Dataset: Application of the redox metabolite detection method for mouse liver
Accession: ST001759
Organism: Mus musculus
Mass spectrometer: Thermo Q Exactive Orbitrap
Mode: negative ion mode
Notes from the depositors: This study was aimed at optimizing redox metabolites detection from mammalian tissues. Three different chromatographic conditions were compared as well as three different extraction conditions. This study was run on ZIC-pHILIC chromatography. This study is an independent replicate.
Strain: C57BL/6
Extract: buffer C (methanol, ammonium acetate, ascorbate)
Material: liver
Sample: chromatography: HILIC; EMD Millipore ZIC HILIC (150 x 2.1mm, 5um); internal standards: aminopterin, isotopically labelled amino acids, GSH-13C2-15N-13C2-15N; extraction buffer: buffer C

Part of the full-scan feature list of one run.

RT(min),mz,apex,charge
11.26,96.977,8.0e4,-
11.26,118.999,8.0e4,-
11.26,310.008,7.5e4,2
11.26,620.023,6.8e4,-
11.26,135.025,5.8e4,-
11.26,138.980,3.9e4,-
11.26,311.044,3.1e4,-
11.26,168.991,2.9e4,-
11.26,435.055,2.4e4,-
11.26,511.009,2.2e4,-
11.28,357.000,1.6e5,1
11.28,337.000,3.8e4,-
11.28,445.016,2.5e4,-
11.30,349.055,1.4e5,1
11.30,160.962,7.3e4,-
11.30,541.035,4.8e4,-
11.30,764.057,3.6e4,-
11.30,259.008,3.2e4,-
11.30,269.091,2.6e4,-
11.30,105.056,2.5e4,-
11.30,564.065,2.5e4,-
11.30,206.968,2.4e4,-
11.33,90.971,2.1e5,-
11.33,212.955,3.9e4,-
11.33,275.089,3.0e4,-
11.33,96.009,2.8e4,-
11.33,111.045,2.7e4,-
11.33,220.983,2.3e4,-
11.35,289.068,1.0e5,1
11.37,744.085,6.1e4,-
11.37,447.063,4.7e4,-
11.37,429.088,4.1e4,-
11.37,580.048,4.0e4,-
11.37,149.010,3.8e4,-
11.37,356.722,3.7e4,-
11.37,103.999,3.0e4,-
11.37,157.051,2.4e4,-
11.37,113.036,2.2e4,-
11.37,261.073,2.2e4,-
11.41,653.158,1.5e5,1
11.41,326.074,1.2e5,2
11.41,371.539,1.1e5,2
11.41,156.943,8.9e4,-
11.41,271.057,6.1e4,-
11.41,168.981,3.7e4,-
11.41,546.075,3.6e4,2
11.41,385.063,3.4e4,-
11.41,107.050,2.8e4,-
11.41,290.089,2.5e4,-
11.41,133.066,2.2e4,-
11.44,268.050,1.2e5,-
11.44,267.039,6.0e4,-
11.44,278.529,3.9e4,-
11.44,254.698,2.2e4,-
11.46,665.217,1.4e5,1
11.48,128.035,2.0e5,-
11.48,88.988,1.1e5,-
11.48,356.388,8.9e4,-
11.48,96.978,7.8e4,-
11.48,204.914,3.6e4,-
11.48,290.100,3.0e4,-
11.48,203.057,2.9e4,-
11.48,117.056,2.9e4,-
11.48,174.017,2.8e4,-
11.48,130.023,2.4e4,-
11.48,239.140,2.4e4,-
11.52,117.020,1.7e5,-
11.52,78.959,1.5e5,-
11.52,309.088,1.1e5,-
11.52,190.036,9.3e4,-
11.52,192.920,6.1e4,-
11.52,241.060,2.8e4,-
11.52,153.092,2.6e4,-
11.52,173.958,2.6e4,-
11.52,136.950,2.5e4,-
11.54,288.084,2.3e4,-
11.54,280.874,2.2e4,-
11.55,224.916,9.1e4,-
11.55,222.915,8.9e4,-
11.55,124.008,7.9e4,-
11.55,188.940,5.8e4,-
11.55,253.003,4.1e4,-
11.55,258.892,3.9e4,-
11.55,312.173,3.3e4,-
11.55,196.055,2.6e4,-
11.55,247.058,2.4e4,-
11.55,127.999,2.2e4,-
11.57,371.084,3.0e4,-
11.57,264.909,2.8e4,-
11.59,175.032,1.1e5,-
11.59,154.948,1.0e5,-
11.59,175.017,7.4e4,-
11.59,228.932,6.8e4,-
11.59,140.979,6.1e4,-
11.59,162.961,5.4e4,-
11.59,206.950,4.9e4,-
11.59,176.942,3.3e4,-
11.59,93.019,3.2e4,-
11.59,262.908,3.0e4,-
11.59,254.016,2.7e4,-
11.59,184.968,2.6e4,-
11.59,188.021,2.2e4,-
11.63,156.944,1.3e5,-
11.63,158.944,7.6e4,-
11.63,122.968,7.3e4,-
11.63,260.893,3.1e4,-
11.63,180.959,2.8e4,-
11.63,338.067,2.8e4,-
11.63,216.935,2.7e4,-
11.63,140.966,2.5e4,-
11.63,213.144,2.3e4,-
11.63,130.051,2.2e4,-
11.65,287.954,3.0e4,-
11.66,286.061,1.7e5,-
11.66,288.950,1.6e5,-
11.66,210.973,1.1e5,-
11.66,371.084,7.4e4,-
11.66,265.021,6.0e4,-
11.66,340.126,5.6e4,-
11.66,332.063,4.5e4,-
11.66,137.967,4.1e4,-
11.70,80.965,1.3e5,-
11.70,121.041,9.5e4,-
11.70,96.978,7.4e4,-
11.70,166.975,7.1e4,-
11.70,677.096,6.5e4,1
11.70,270.939,4.9e4,-
11.70,200.987,3.9e4,-
11.70,373.040,3.7e4,-
11.70,246.062,3.6e4,-
11.70,258.921,2.7e4,-
11.70,236.024,2.6e4,-
11.70,182.010,2.5e4,-
11.70,366.928,2.3e4,-
11.70,275.089,2.3e4,-
11.72,671.079,5.8e4,-
11.72,390.982,4.8e4,-
11.74,655.112,2.0e5,-
11.74,129.092,1.4e5,-
11.74,588.077,7.0e4,-
11.74,216.982,4.3e4,-
11.74,305.054,3.0e4,-
11.74,657.110,2.2e4,-
11.76,693.063,2.3e4,-
11.77,313.004,1.3e5,-
11.77,278.034,9.6e4,-
11.77,168.964,9.6e4,-
11.77,359.043,9.5e4,-
11.77,247.057,7.3e4,-
11.77,668.070,5.2e4,-
11.77,394.966,5.2e4,-
11.77,253.002,4.6e4,-
11.77,204.999,4.1e4,-
11.77,690.098,3.4e4,-
11.77,754.087,3.3e4,-
11.77,347.040,3.1e4,-
11.77,116.983,3.1e4,-
11.77,141.056,3.0e4,-
11.77,278.999,3.0e4,-
11.77,293.534,2.8e4,-
11.77,70.350,2.4e4,-
11.77,103.004,2.2e4,-
11.77,641.613,2.2e4,-
11.77,460.077,2.2e4,-
11.79,630.121,3.1e4,-
11.79,617.154,2.3e4,-
11.81,117.019,1.9e5,-
11.81,649.095,1.3e5,1
11.81,152.535,9.8e4,-
11.81,669.062,8.8e4,1
11.81,333.029,8.7e4,2
11.81,261.073,8.1e4,-
11.81,338.049,6.3e4,-
11.81,203.043,5.8e4,-
11.81,652.101,4.1e4,-
11.81,93.019,3.9e4,-
11.81,312.008,3.8e4,-
11.81,273.002,3.7e4,-
11.81,173.082,3.1e4,-
11.81,308.073,2.6e4,-
11.81,207.139,2.4e4,-
11.83,667.067,1.6e5,-
11.83,304.061,1.1e5,-
11.85,272.089,1.0e5,-
11.85,98.956,8.3e4,-
11.85,611.200,7.3e4,-
11.85,305.087,3.1e4,-
11.85,127.040,3.0e4,-
11.85,74.025,2.8e4,-
11.87,334.026,5.5e4,-
11.87,656.115,4.7e4,-
11.87,229.047,2.9e4,-
11.88,275.017,2.1e5,1
11.88,115.040,1.2e5,-
11.88,753.085,1.2e5,-
11.88,174.938,8.1e4,-
11.88,276.558,5.5e4,-
11.88,747.069,4.9e4,-
11.88,829.069,4.9e4,-
11.88,138.971,4.6e4,-
